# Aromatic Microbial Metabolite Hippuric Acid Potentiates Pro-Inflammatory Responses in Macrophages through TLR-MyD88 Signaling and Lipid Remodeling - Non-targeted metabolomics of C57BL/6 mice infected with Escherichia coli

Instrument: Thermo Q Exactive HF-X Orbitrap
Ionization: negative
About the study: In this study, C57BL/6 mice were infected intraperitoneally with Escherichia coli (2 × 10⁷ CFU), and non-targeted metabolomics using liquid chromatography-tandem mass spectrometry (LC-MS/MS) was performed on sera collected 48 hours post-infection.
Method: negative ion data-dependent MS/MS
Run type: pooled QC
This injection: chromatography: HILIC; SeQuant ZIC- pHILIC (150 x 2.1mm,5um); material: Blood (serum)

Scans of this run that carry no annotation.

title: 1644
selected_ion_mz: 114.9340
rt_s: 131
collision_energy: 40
mz_values: [86.9124, 97.9314, 114.9341]
intensity_values: [1, 30, 100]

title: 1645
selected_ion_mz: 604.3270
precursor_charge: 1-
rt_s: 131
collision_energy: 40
mz_values: [78.9593, 152.9959, 196.8305, 303.2326, 457.2392, 504.3163]
intensity_values: [57, 100, 49, 65, 66, 63]

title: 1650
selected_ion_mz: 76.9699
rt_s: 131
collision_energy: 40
mz_values: [59.9672, 59.9852, 76.9701]
intensity_values: [2, 13, 100]

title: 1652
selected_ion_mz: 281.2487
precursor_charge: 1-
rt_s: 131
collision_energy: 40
mz_values: [281.2489]
intensity_values: [100]

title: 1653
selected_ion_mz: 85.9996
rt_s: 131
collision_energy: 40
mz_values: [57.7169, 71.1536, 85.9996]
intensity_values: [1, 2, 100]

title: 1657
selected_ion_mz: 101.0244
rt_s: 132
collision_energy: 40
mz_values: [99.9259, 100.9259, 100.9333, 100.9462, 101.0608]
intensity_values: [8, 41, 16, 21, 100]

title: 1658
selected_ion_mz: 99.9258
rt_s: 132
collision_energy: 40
mz_values: [52.1083, 96.1340, 99.9258]
intensity_values: [2, 2, 100]

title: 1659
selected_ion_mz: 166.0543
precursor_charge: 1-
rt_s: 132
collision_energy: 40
mz_values: [61.0624, 68.9955, 69.9987, 81.9531, 81.9614, 82.9606, 123.0084, 138.8923, 150.0108, 153.0070]
intensity_values: [4, 8, 5, 100, 14, 5, 6, 4, 6, 30]

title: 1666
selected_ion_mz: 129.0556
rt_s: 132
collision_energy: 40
mz_values: [55.4317, 59.7616, 64.9444, 68.7235, 74.8655, 74.9561, 80.7325, 92.5509]
intensity_values: [81, 100, 87, 81, 93, 94, 83, 94]

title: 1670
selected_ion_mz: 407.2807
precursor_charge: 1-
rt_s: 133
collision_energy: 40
mz_values: [78.9590, 152.9960, 225.1873, 407.2801]
intensity_values: [24, 37, 4, 100]

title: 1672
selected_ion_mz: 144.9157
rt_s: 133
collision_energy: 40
mz_values: [100.9258, 109.1402]
intensity_values: [100, 19]

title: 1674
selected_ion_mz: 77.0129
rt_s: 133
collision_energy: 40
mz_values: [50.5643, 59.9670, 59.9851, 70.9226, 77.0128]
intensity_values: [11, 20, 100, 13, 61]

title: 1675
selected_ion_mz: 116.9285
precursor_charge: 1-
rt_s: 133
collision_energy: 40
mz_values: [52.2410, 57.0954, 68.4073, 81.2546, 100.9259]
intensity_values: [3, 2, 2, 2, 100]

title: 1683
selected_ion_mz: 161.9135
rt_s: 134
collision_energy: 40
mz_values: [61.9882, 99.9255, 115.9207, 161.9138]
intensity_values: [2, 2, 100, 17]

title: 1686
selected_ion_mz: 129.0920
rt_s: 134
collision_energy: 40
mz_values: [64.6330, 90.7383, 106.4421, 117.2102, 117.8125, 129.0920]
intensity_values: [18, 17, 21, 19, 22, 100]

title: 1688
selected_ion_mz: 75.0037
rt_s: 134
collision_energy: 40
mz_values: [70.0800]
intensity_values: [100]

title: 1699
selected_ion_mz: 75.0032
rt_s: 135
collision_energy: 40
mz_values: [63.7281]
intensity_values: [100]

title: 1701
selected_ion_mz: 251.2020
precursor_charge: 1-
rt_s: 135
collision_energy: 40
mz_values: [76.9705, 79.9576, 120.9605, 157.1506, 251.2018]
intensity_values: [4, 5, 9, 4, 100]

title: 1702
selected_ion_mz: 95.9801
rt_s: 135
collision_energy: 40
mz_values: [72.2385, 77.9696, 87.3738, 95.9806]
intensity_values: [3, 100, 3, 26]

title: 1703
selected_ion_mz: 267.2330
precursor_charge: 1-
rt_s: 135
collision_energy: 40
mz_values: [58.8938, 59.0136, 79.9567, 98.9557, 101.0965, 179.1405, 223.1343, 267.2331]
intensity_values: [2, 3, 2, 3, 2, 2, 3, 100]

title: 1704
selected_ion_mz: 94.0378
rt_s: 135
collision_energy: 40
mz_values: [60.4958, 62.8358, 67.4239, 76.9700, 81.5178, 84.4172, 94.0379]
intensity_values: [2, 2, 2, 12, 2, 2, 100]

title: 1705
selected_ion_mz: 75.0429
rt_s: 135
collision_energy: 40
mz_values: [62.7990, 70.6930]
intensity_values: [89, 100]

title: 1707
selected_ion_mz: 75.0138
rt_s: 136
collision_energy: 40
mz_values: [59.9671]
intensity_values: [100]

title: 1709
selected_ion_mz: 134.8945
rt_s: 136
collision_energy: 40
mz_values: [99.9258, 134.8947]
intensity_values: [5, 100]

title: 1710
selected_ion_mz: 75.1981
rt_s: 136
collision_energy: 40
mz_values: [52.4562, 53.9621]
intensity_values: [97, 100]

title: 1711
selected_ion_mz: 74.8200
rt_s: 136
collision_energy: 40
mz_values: [51.8015]
intensity_values: [100]

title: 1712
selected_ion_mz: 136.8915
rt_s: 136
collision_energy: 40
mz_values: [65.0014, 93.0344, 99.9255, 110.9452, 136.8917]
intensity_values: [4, 5, 3, 1, 100]

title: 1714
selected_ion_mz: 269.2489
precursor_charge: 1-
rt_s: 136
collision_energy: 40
mz_values: [59.0137, 269.2492]
intensity_values: [3, 100]

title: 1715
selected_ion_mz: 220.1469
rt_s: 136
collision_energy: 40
mz_values: [51.9137, 54.9353, 55.0442, 94.0017, 148.0529, 205.1236, 220.1475]
intensity_values: [1, 1, 1, 1, 7, 30, 100]

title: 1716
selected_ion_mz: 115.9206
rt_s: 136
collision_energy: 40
mz_values: [59.9930, 99.9259, 115.9207]
intensity_values: [2, 31, 100]

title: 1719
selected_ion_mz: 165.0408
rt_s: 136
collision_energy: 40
mz_values: [74.9907, 91.0220, 93.0012, 121.0297, 147.0448, 149.0095, 165.0409]
intensity_values: [10, 5, 2, 2, 2, 100, 20]

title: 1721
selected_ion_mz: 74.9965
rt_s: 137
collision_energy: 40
mz_values: [71.7385]
intensity_values: [100]

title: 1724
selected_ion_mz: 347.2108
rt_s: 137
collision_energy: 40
mz_values: [59.0137, 109.0673, 261.0816, 277.1813, 278.1858, 329.2128]
intensity_values: [100, 10, 8, 53, 11, 10]

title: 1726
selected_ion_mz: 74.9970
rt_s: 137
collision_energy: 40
mz_values: [59.9673, 66.0865]
intensity_values: [100, 76]

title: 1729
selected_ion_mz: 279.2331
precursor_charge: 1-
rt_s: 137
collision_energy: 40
mz_values: [69.8074, 152.0872, 272.0003, 279.2332]
intensity_values: [1, 1, 1, 100]

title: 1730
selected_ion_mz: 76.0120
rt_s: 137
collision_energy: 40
mz_values: [65.5050, 76.0122]
intensity_values: [15, 100]

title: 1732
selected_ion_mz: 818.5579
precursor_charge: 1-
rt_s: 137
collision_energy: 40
mz_values: [71.0139, 78.9590, 125.0007, 152.9959, 179.0121, 227.0059, 255.2334, 279.2330, 293.2488, 304.2448, 304.2777, 331.9345, 419.2567, 503.7712, 697.4783, 698.4860]
intensity_values: [4, 70, 31, 13, 8, 10, 81, 100, 6, 6, 5, 5, 12, 5, 12, 10]

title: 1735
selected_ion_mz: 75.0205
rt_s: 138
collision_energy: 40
mz_values: [52.1724]
intensity_values: [100]

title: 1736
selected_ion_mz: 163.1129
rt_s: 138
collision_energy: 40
mz_values: [78.9589, 89.0429, 89.9028, 91.0555, 116.9209, 124.9601, 133.0663, 145.8905, 147.0308, 147.0815, 163.1130]
intensity_values: [4, 2, 1, 3, 10, 1, 5, 3, 1, 1, 100]

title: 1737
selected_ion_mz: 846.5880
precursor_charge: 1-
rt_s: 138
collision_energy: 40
mz_values: [78.9592, 125.0009, 152.9964, 266.0864, 279.2331, 281.2499, 283.2642, 304.2240, 304.2713, 529.0536, 725.5143, 813.2554]
intensity_values: [92, 38, 13, 14, 100, 10, 85, 15, 22, 11, 17, 12]
